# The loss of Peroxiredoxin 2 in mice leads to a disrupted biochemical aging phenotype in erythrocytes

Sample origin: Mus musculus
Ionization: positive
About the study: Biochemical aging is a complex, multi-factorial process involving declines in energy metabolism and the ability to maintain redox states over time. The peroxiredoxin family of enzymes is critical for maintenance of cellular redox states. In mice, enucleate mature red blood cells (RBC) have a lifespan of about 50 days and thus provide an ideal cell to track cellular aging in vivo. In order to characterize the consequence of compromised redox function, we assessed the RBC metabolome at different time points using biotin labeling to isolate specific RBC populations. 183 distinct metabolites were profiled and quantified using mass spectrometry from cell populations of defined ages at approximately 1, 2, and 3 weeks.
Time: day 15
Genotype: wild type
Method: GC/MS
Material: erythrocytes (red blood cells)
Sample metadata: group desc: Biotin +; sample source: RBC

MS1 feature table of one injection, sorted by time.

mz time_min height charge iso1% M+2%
264.8 15.64 9.0e4 - - -
205.0 15.64 1.7e5 - - -
430.2 15.64 9.1e4 - - -
135.1 15.65 8.5e4 - - -
189.1 15.65 6.2e4 - - -
254.1 15.65 6.9e4 - - -
149.1 15.66 1.0e5 - - -
190.4 15.66 9.7e4 - - -
399.1 15.66 6.1e4 - - -
343.1 15.67 1.1e5 - - -
265.8 15.67 7.6e4 - - -
249.1 15.67 8.9e4 - - -
340.2 15.68 1.0e5 - - -
220.5 15.68 6.7e4 - - -
97.3 15.68 6.7e4 - - -
103.1 15.68 6.3e4 - - -
267.1 15.69 1.7e5 - - -
401.1 15.69 9.4e4 - - -
95.6 15.69 1.2e5 - - -
279.9 15.69 8.8e4 - - -
116.7 15.69 6.9e4 - - -
145.6 15.69 6.3e4 - - -
135.2 15.70 7.5e4 - - -
279.2 15.70 7.0e4 - - -
356.1 15.70 6.7e4 - - -
328.1 15.71 7.6e4 - - -
97.2 15.71 6.5e4 - - -
117.1 15.71 7.7e4 - - -
253.2 15.71 6.7e4 - - -
223.2 15.72 6.9e4 - - -
430.1 15.73 7.0e4 - - -
105.0 15.73 7.8e4 - - -
295.2 15.73 7.7e4 - - -
250.9 15.73 6.2e4 - - -
205.5 15.74 1.6e5 - - -
222.2 15.74 6.3e4 - - -
339.5 15.74 6.1e4 - - -
190.7 15.74 1.9e5 - - -
355.2 15.74 1.7e5 - - -
356.0 15.74 7.2e4 - - -
280.3 15.75 1.1e5 - - -
220.7 15.75 8.8e4 - - -
132.2 15.75 8.1e4 - - -
117.0 15.75 7.1e4 - - -
177.1 15.76 1.0e5 - - -
163.0 15.77 8.4e4 - - -
328.1 15.77 7.5e4 - - -
203.2 15.77 7.3e4 - - -
72.0 15.77 1.0e5 - - -
401.0 15.78 7.1e4 - - -
251.1 15.78 9.1e4 - - -
204.1 15.79 9.3e4 - - -
78.0 15.79 6.2e4 - - -
190.2 15.79 9.3e4 - - -
266.6 15.79 7.6e4 - - -
95.5 15.79 7.0e4 - - -
119.1 15.80 9.2e4 - - -
489.3 15.80 6.4e4 - - -
205.1 15.81 1.4e5 - - -
279.7 15.81 6.5e4 - - -
249.0 15.81 1.0e5 - - -
219.2 15.81 8.0e4 - - -
77.0 15.81 7.9e4 - - -
265.5 15.81 6.7e4 - - -
55.3 15.81 6.2e4 - - -
354.9 15.82 9.7e4 - - -
145.3 15.82 7.7e4 - - -
96.1 15.83 2.7e5 - - -
204.6 15.83 1.1e5 - - -
340.3 15.83 8.7e4 - - -
190.3 15.83 6.4e4 - - -
78.0 15.84 6.4e4 - - -
205.5 15.84 1.4e5 - - -
129.0 15.84 7.6e4 - - -
211.3 15.84 6.7e4 - - -
356.2 15.84 8.6e4 - - -
145.9 15.84 7.3e4 - - -
280.4 15.85 1.8e5 - - -
267.0 15.86 1.1e5 - - -
195.1 15.86 7.1e4 - - -
133.0 15.86 2.6e5 - - -
265.0 15.86 1.3e5 - - -
312.3 15.86 1.3e5 - - -
326.1 15.86 8.6e4 - - -
253.0 15.86 7.9e4 - - -
265.6 15.86 6.1e4 - - -
313.4 15.86 7.6e4 - - -
131.1 15.87 7.3e4 - - -
103.0 15.87 7.0e4 - - -
222.2 15.87 8.6e4 - - -
55.1 15.88 8.9e4 - - -
266.1 15.88 8.2e4 - - -
96.7 15.88 9.4e4 - - -
135.1 15.89 1.3e5 - - -
134.1 15.89 7.5e4 - - -
203.0 15.89 6.1e4 - - -
149.0 15.90 1.2e5 - - -
204.4 15.90 8.8e4 - - -
251.1 15.90 8.8e4 - - -
117.3 15.90 7.2e4 - - -
328.0 15.90 6.5e4 - - -
115.1 15.91 6.1e4 - - -
103.1 15.91 7.1e4 - - -
416.2 15.91 6.8e4 - - -
190.3 15.92 1.1e5 - - -
95.0 15.92 7.3e4 - - -
205.9 15.92 2.4e5 - - -
354.8 15.92 1.0e5 - - -
210.1 15.92 9.9e4 - - -
205.4 15.93 1.6e5 - - -
146.3 15.93 1.1e5 - - -
132.2 15.94 7.2e4 - - -
71.2 15.94 7.2e4 - - -
266.3 15.94 9.1e4 - - -
328.1 15.94 8.4e4 - - -
343.1 15.94 1.5e5 - - -
428.8 15.94 1.3e5 - - -
57.1 15.94 9.8e4 - - -
264.6 15.94 6.1e4 - - -
131.2 15.94 6.0e4 - - -
280.1 15.95 9.8e4 - - -
195.1 15.95 6.4e4 - - -
430.1 15.95 8.4e4 - - -
431.1 15.96 7.3e4 - - -
280.3 15.97 1.9e5 - - -
297.2 15.97 1.2e5 - - -
189.0 15.98 6.7e4 - - -
269.1 15.98 6.6e4 - - -
192.1 15.98 1.4e5 - - -
282.9 15.98 1.4e5 - - -
295.2 15.98 6.3e4 - - -
55.1 15.99 8.5e4 - - -
129.2 15.99 6.8e4 - - -
431.3 15.99 6.4e4 1 45 -
163.1 15.99 7.5e4 - - -
205.8 16.00 1.7e5 - - -
146.3 16.00 1.2e5 - - -
401.2 16.00 9.5e4 - - -
205.1 16.01 1.5e5 - - -
430.9 16.01 6.0e4 - - -
72.2 16.01 2.3e5 - - -
117.1 16.01 7.5e4 - - -
203.3 16.01 7.5e4 - - -
145.1 16.01 6.6e4 - - -
85.1 16.01 6.1e4 - - -
266.1 16.02 7.9e4 - - -
354.5 16.02 6.6e4 - - -
204.6 16.03 1.1e5 - - -
190.4 16.03 8.9e4 - - -
339.7 16.03 7.4e4 - - -
210.0 16.03 6.0e4 - - -
268.0 16.04 9.1e4 - - -
356.1 16.04 8.4e4 - - -
97.0 16.04 7.8e4 - - -
278.7 16.04 7.0e4 - - -
114.6 16.04 7.3e4 - - -
161.0 16.04 6.7e4 - - -
340.4 16.04 9.5e4 - - -
251.1 16.04 6.9e4 - - -
103.1 16.04 6.1e4 - - -
222.2 16.05 6.6e4 - - -
119.1 16.05 7.6e4 - - -
219.0 16.05 7.2e4 - - -
401.1 16.05 6.5e4 - - -
71.3 16.06 6.4e4 - - -
430.2 16.06 8.8e4 - - -
163.0 16.06 6.1e4 - - -
210.1 16.06 8.6e4 - - -
176.5 16.06 7.5e4 - - -
324.5 16.07 6.0e4 - - -
72.3 16.07 1.4e5 - - -
415.1 16.07 1.0e5 - - -
55.2 16.07 6.8e4 - - -
253.1 16.08 6.5e4 - - -
117.2 16.09 8.4e4 - - -
283.3 16.09 1.1e5 - - -
203.9 16.09 6.9e4 - - -
340.5 16.10 1.3e5 - - -
132.3 16.10 7.8e4 - - -
96.0 16.10 2.4e5 - - -
342.1 16.11 1.7e5 - - -
324.6 16.11 1.3e5 - - -
279.6 16.11 7.8e4 - - -
91.1 16.11 6.2e4 - - -
279.3 16.11 6.2e4 - - -
93.1 16.11 6.2e4 - - -
249.1 16.12 9.8e4 - - -
326.1 16.12 7.8e4 - - -
96.2 16.14 2.4e5 - - -
415.1 16.14 1.1e5 - - -
97.2 16.14 6.5e4 - - -
149.1 16.14 9.6e4 - - -
204.4 16.15 1.2e5 - - -
221.3 16.15 1.1e5 - - -
295.2 16.15 8.2e4 - - -
327.1 16.16 1.9e5 - - -
265.9 16.16 6.3e4 - - -
190.1 16.16 6.6e4 - - -
253.1 16.16 6.4e4 - - -
115.0 16.17 7.0e4 - - -
